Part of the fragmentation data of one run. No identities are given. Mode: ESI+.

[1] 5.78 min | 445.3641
97.064(48),142.165(36),160.133(75),221.937(37),240.096(38),284.973(35),312.250(30),313.192(38),315.161(41),318.945(39),366.857(39),387.206(28),402.824(43),409.068(24),425.084(28),426.175(30),443.193(42),445.362(100)

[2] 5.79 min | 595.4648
143.127(3),160.133(22),160.161(3),161.136(7),275.233(20),275.298(3),278.082(3),297.212(7),298.213(3),311.933(3),389.039(3),414.810(3),489.834(3),527.764(3),550.865(3),576.053(3),578.369(3),595.465(100)

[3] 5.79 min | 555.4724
142.123(17),144.171(14),147.834(17),160.135(50),161.137(16),175.154(27),224.101(14),322.277(15),392.816(15),409.309(15),414.874(15),422.360(52),423.369(21),427.781(23),451.247(17),459.128(15),531.529(15),555.467(100)

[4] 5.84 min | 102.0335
79.019(62),88.023(100),91.070(14),93.952(27),97.030(51)

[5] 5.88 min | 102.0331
79.019(47),88.022(100),89.018(25),91.025(22),97.028(77),100.032(24)

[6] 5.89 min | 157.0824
157.086(100)

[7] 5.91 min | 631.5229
128.108(21),143.872(15),160.133(64),161.134(20),186.140(24),218.177(11),314.949(13),387.120(22),396.889(11),498.427(33),499.420(14),505.024(20),532.162(19),571.400(12),579.335(11),593.454(14),593.987(13),631.527(100)

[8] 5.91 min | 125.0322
101.099(43),106.993(100)

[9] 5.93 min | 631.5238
160.133(100),161.144(24),162.112(15),204.986(25),218.182(30),319.187(18),345.075(19),363.154(16),395.290(16),440.372(23),469.201(16),498.420(25),499.366(21),499.491(21),533.259(16),543.225(17),543.490(18),631.532(99)

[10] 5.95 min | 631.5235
133.087(39),142.118(18),160.038(24),173.043(18),218.172(20),235.937(19),337.102(22),379.933(18),396.212(23),457.073(17),498.416(49),498.471(18),499.416(17),500.433(17),516.047(25),551.887(18),629.090(22),631.523(100)

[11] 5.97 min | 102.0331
79.015(16),79.032(19),87.945(18),88.021(100),88.064(5),97.025(28),100.032(25)

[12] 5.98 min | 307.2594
95.050(42),105.065(48),111.114(45),113.059(50),151.120(69),154.862(45),160.132(100),161.018(59),179.073(45),193.121(43),198.207(55),202.869(68),218.173(34),220.069(47),231.893(45),267.224(52),290.114(37),292.224(42)

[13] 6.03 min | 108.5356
87.004(54),90.951(30),98.511(100),99.508(42)

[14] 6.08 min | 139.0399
80.944(53),82.030(51),83.104(47),84.959(44),101.988(51),116.966(54),121.026(100)

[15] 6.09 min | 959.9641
117.089(32),161.091(32),227.947(26),309.250(29),315.084(30),375.132(26),444.084(25),476.320(25),521.203(26),531.254(32),597.636(40),664.851(25),688.692(28),721.434(35),897.278(24),904.390(31),916.610(36),959.963(100)

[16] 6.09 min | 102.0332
79.016(35),84.961(15),88.002(21),88.022(100),97.026(64),100.032(22)

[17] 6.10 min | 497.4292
119.152(17),133.087(32),184.071(26),243.130(15),255.090(23),265.955(27),283.181(16),294.987(21),306.275(22),326.757(14),341.885(22),364.159(16),364.319(100),414.858(18),459.251(13),479.332(13),495.385(23),497.429(65)

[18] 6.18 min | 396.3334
89.057(38),133.090(42),141.167(30),183.048(32),195.130(39),200.855(34),234.976(47),239.147(35),273.250(34),313.195(40),335.165(35),338.204(31),348.192(45),369.936(30),377.700(30),379.309(100),380.310(61),396.333(39)

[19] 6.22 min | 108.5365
87.825(38),89.505(44),90.945(27),93.405(4),96.011(26),98.013(61),98.514(100),99.391(28)

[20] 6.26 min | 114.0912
114.091(100)

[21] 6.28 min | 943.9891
241.101(13),269.014(12),321.239(21),343.058(12),343.223(100),344.224(56),345.225(13),345.275(15),346.239(12),377.190(11),469.218(11),621.430(13),641.472(24),642.620(15),643.459(11),646.462(14),647.472(14),943.995(31)

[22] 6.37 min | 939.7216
226.102(18),321.236(15),338.215(17),339.152(16),339.207(15),340.163(15),343.222(100),343.270(16),344.220(33),359.123(15),378.211(21),638.469(16),641.464(22),642.166(15),643.464(16),643.623(14),646.041(14),758.080(17)

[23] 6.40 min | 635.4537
223.102(35),223.126(44),241.109(33),319.198(37),337.102(45),338.226(33),339.214(33),339.240(44),355.219(38),355.261(39),356.224(42),359.195(40),373.236(45),448.199(45),482.698(35),514.400(49),582.575(44),635.454(100)

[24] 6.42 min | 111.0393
87.002(38),88.025(48),90.951(32),91.031(46),96.009(15),96.996(18),98.965(46),99.013(100),100.030(56),108.016(58),108.856(29)

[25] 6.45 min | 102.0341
79.017(54),84.956(16),88.021(100),100.034(20)

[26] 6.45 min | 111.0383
87.005(63),88.024(73),96.011(67),97.037(91),99.013(100),100.030(62)

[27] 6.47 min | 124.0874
92.052(36),99.939(17),100.032(76),120.144(22),124.086(100)

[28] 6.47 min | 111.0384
79.017(60),79.041(7),83.001(43),87.001(48),88.021(100),96.009(40),97.010(51),99.016(49),99.975(30),106.033(62)

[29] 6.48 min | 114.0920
96.507(14),114.091(100)

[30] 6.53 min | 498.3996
199.206(24),200.210(27),225.881(22),227.156(22),243.230(22),283.171(21),288.059(22),291.175(22),301.265(24),366.343(21),367.342(21),380.778(26),443.808(24),478.170(24),481.376(65),481.416(26),482.381(38),498.397(100)

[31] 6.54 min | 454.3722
113.127(56),117.089(50),127.039(54),133.088(59),140.071(54),167.958(56),177.116(54),271.069(59),283.174(50),283.229(61),300.934(59),339.199(59),340.225(61),395.085(60),435.289(50),437.350(100),438.355(65),454.368(94)

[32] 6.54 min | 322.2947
89.057(28),107.070(22),151.098(98),152.099(29),152.980(23),160.073(17),163.141(27),190.050(30),199.205(21),238.123(21),275.116(23),281.200(36),293.159(24),304.888(28),305.266(100),306.269(24),306.299(16),320.228(27)

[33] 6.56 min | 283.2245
80.949(22),83.046(20),95.088(21),125.099(25),133.067(24),153.057(19),153.133(19),163.114(23),177.054(15),181.183(18),207.175(20),210.185(21),216.916(12),228.143(13),259.046(22),261.062(14),265.880(21),283.225(100)

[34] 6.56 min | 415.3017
95.053(22),121.100(17),183.101(16),187.053(20),241.052(14),271.082(11),280.231(15),333.044(10),339.232(26),341.231(17),355.366(11),363.109(13),370.124(8),387.268(7),391.226(7),396.208(11),413.244(12),415.303(100)

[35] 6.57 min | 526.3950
165.018(28),177.117(46),194.982(23),199.123(31),227.199(100),228.200(31),245.978(30),293.156(23),358.972(24),379.278(37),467.983(30),473.128(27),493.140(24),493.358(28),509.363(42),510.369(57),511.397(41),514.283(24)

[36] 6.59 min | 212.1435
120.083(20),131.925(18),169.093(13),170.095(34),176.975(27),193.008(20),197.117(27),197.195(28),202.974(15),212.146(100)

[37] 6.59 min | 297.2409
95.082(43),105.049(37),107.090(35),113.098(53),133.101(46),137.137(35),169.124(51),171.124(45),177.164(37),179.142(45),191.140(34),209.149(45),237.056(36),237.185(42),239.237(41),255.262(35),279.238(42),297.237(100)

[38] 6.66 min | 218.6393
133.976(15),151.066(27),151.147(22),176.956(19),181.170(5),185.051(25),189.163(27),195.073(20),196.208(7),201.190(33),203.112(30),207.067(12),207.089(26),207.131(100),215.787(28),216.137(33),217.104(50)

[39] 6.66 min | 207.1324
75.042(31),104.067(44),177.160(25),207.130(100)

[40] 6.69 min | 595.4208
87.041(75),133.085(84),221.141(87),279.114(80),283.174(61),337.225(61),343.353(65),360.745(68),381.022(96),389.874(72),401.245(69),497.276(100),529.130(67),552.307(87),587.402(73),587.906(76),589.408(89),589.973(64)

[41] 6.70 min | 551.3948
89.063(89),102.065(40),115.959(70),133.087(69),166.090(41),177.117(60),180.900(40),188.109(51),199.132(40),254.142(51),333.181(40),350.972(46),542.893(72),543.385(41),543.881(59),545.364(55),545.864(49),551.392(100)

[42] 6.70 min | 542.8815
97.101(68),106.084(56),133.088(68),177.111(99),221.136(100),243.149(54),252.168(59),253.110(61),261.731(54),283.171(53),292.724(53),295.697(67),316.215(52),376.959(56),382.036(53),395.480(64),437.918(54),507.492(57)

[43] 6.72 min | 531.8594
89.060(50),102.073(40),133.085(81),177.112(100),188.104(34),199.126(34),210.107(33),221.137(47),254.144(56),289.163(42),338.237(34),377.212(37),436.775(34),439.266(39),523.342(38),523.849(76),524.347(59),529.893(36)

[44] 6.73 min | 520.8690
117.093(52),133.085(93),164.138(62),177.116(66),199.127(49),226.955(44),240.114(54),243.146(47),265.161(48),428.233(59),461.264(46),467.932(47),487.305(65),487.804(54),488.309(46),490.308(100),491.287(48),499.491(49)

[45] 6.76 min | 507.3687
133.082(44),154.057(33),166.087(39),206.118(38),223.141(31),284.179(32),287.156(35),397.241(45),398.074(33),407.341(34),437.174(47),451.294(33),462.264(34),484.845(32),490.710(33),494.319(35),499.352(100),501.340(33)

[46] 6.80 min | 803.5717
89.059(37),117.093(24),133.087(77),177.108(25),221.179(15),265.166(16),301.269(16),337.119(15),344.821(19),392.166(15),523.202(18),737.501(100),738.501(61),779.488(20),782.527(20),799.507(17),800.567(16),803.566(51)

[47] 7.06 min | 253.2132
137.061(37),163.149(26),191.085(33),192.848(37),192.950(33),211.028(25),222.183(45),253.212(100)

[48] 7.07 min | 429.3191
149.132(8),219.029(9),227.165(13),287.082(8),297.241(11),310.916(10),311.291(48),316.059(12),343.136(8),345.198(8),348.311(9),364.132(10),368.916(8),371.268(10),390.861(11),427.303(38),427.399(9),429.319(100)

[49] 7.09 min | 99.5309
79.018(82),88.021(100),99.531(92)

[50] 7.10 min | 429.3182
95.011(9),129.091(8),152.993(8),226.949(11),227.161(16),233.027(9),297.234(12),311.294(21),319.198(9),344.186(12),353.173(9),373.025(12),386.846(8),407.285(10),421.297(8),427.302(9),427.485(9),429.318(100)

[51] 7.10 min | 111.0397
97.025(98),99.011(94),100.030(100)

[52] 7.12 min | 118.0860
99.947(37),118.087(100)

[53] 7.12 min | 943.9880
133.090(32),140.075(36),212.897(24),250.857(25),327.099(29),355.182(29),390.955(29),543.180(29),549.821(23),568.098(26),587.402(24),589.660(28),591.162(21),611.023(24),796.548(23),820.287(32),929.615(22),943.987(100)

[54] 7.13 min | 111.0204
87.004(65),98.009(60),98.458(50),98.509(100),98.681(29),100.516(64),103.830(28)

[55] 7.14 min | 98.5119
88.024(69),90.532(50),98.512(100)

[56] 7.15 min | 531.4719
133.087(20),160.133(60),165.011(19),167.155(20),269.977(23),283.258(19),297.282(26),298.277(22),329.299(20),398.364(78),399.370(49),431.940(22),449.067(18),469.175(17),482.737(19),483.838(20),527.321(25),531.471(100)

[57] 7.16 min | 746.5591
86.868(15),133.089(36),135.097(17),181.197(16),220.934(21),260.892(25),272.255(19),282.993(16),283.181(18),316.338(17),360.888(29),421.342(22),476.225(16),507.279(21),532.823(16),554.206(24),683.537(23),746.562(100)

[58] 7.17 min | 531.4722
133.090(27),160.134(100),161.138(18),162.135(19),225.938(21),297.281(95),298.279(20),310.205(20),325.271(23),346.887(18),398.359(54),398.459(26),434.021(19),454.272(32),507.489(23),511.402(20),529.135(19),531.472(62)

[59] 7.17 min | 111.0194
87.004(76),97.005(51),99.014(100),100.024(44),100.088(16)

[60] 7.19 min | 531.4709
124.107(12),140.068(11),142.120(14),160.132(67),161.132(11),169.057(11),172.915(11),205.112(16),297.282(36),298.281(14),304.878(12),329.238(11),398.365(49),402.732(11),431.172(15),439.038(12),529.396(15),531.472(100)

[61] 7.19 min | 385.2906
121.096(22),143.110(24),149.098(22),166.121(25),167.104(17),168.107(18),172.218(20),176.108(19),194.117(53),212.126(38),231.080(17),293.285(21),306.247(19),313.934(20),367.257(21),372.844(21),383.316(29),385.292(100)

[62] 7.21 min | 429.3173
136.076(21),140.066(15),158.098(9),176.882(26),215.916(12),219.156(19),227.159(19),294.878(21),299.043(19),311.305(13),328.182(17),357.208(29),360.247(18),370.905(16),388.138(13),411.313(26),427.302(28),429.314(100)

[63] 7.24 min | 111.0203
87.002(56),98.507(51),99.511(53),99.531(100),99.548(41),99.564(6),99.645(10),108.517(37),109.016(47)

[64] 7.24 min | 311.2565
85.104(34),111.114(22),118.031(13),122.074(11),127.142(28),135.045(24),161.091(26),163.106(27),168.032(31),173.006(29),179.097(21),237.874(20),246.852(30),253.208(47),271.121(33),276.166(12),311.258(100)

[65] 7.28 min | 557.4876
111.114(13),139.937(14),142.123(12),160.134(75),161.136(27),175.107(11),253.214(15),276.103(12),308.209(13),323.295(19),324.296(57),345.985(14),424.380(41),425.377(26),495.403(13),499.105(17),539.424(12),557.487(100)

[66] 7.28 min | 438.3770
89.058(12),90.979(7),123.910(6),133.086(19),134.089(9),151.095(6),155.105(6),183.212(8),195.121(6),226.958(7),239.149(21),258.771(9),305.051(7),414.968(7),421.353(100),422.357(17),436.310(7),438.379(11)

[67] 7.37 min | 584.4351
140.068(18),142.002(14),177.110(17),206.104(12),218.010(13),268.897(13),297.245(14),301.275(18),328.197(14),344.857(12),371.226(12),384.180(16),400.227(12),429.312(15),531.516(13),555.480(19),581.458(13),584.434(100)

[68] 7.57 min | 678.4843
85.110(8),89.061(6),115.076(7),168.107(6),177.112(7),282.181(5),283.268(8),325.267(8),375.216(7),377.805(7),379.673(6),536.265(5),561.375(7),675.308(5),675.804(5),676.125(8),676.352(5),678.481(100)

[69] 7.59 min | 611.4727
89.058(57),111.114(32),127.164(19),133.087(50),178.116(19),196.222(20),196.988(19),222.135(20),285.276(35),329.303(22),333.149(19),334.159(25),335.168(26),347.308(20),415.257(53),545.406(18),608.423(23),611.479(100)

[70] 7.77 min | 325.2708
80.947(12),90.976(5),104.002(8),164.110(11),167.875(6),192.872(7),201.187(11),221.132(8),221.804(9),225.260(7),232.881(8),256.967(9),262.851(7),266.779(6),277.830(5),310.191(9),312.169(5),325.271(100)

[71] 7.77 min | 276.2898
80.946(82),85.097(30),89.057(48),107.069(100),117.068(34),127.144(33),141.162(42),157.117(27),161.000(42),208.893(23),245.143(55)

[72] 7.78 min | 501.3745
151.984(32),180.048(31),184.889(28),185.899(42),221.144(45),233.179(25),243.906(34),294.939(23),309.166(36),338.307(17),343.766(19),413.119(23),431.969(22),464.245(18),471.167(15),480.237(26),499.353(34),501.372(100)

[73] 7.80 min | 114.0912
113.067(9),113.959(18),114.018(6),114.091(100)

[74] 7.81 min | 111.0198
87.006(52),89.009(55),97.029(70),98.010(65),98.068(10),98.999(100),99.933(20),106.010(73),109.020(65),109.142(18)

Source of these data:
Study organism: Homo sapiens
Mass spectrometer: maXis
Study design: Personal beauty products brought in by volunteers were analysed by LC-MS/MS to catalogue ingredients that later appear on skin. The products were sampled before the study (T0) and when volunteers returned to their normal routine (weeks 7-9). Each run is one product from one volunteer.
Run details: material: personal beauty product; method: UPLC-Q-TOF maXis positive mode
Dataset: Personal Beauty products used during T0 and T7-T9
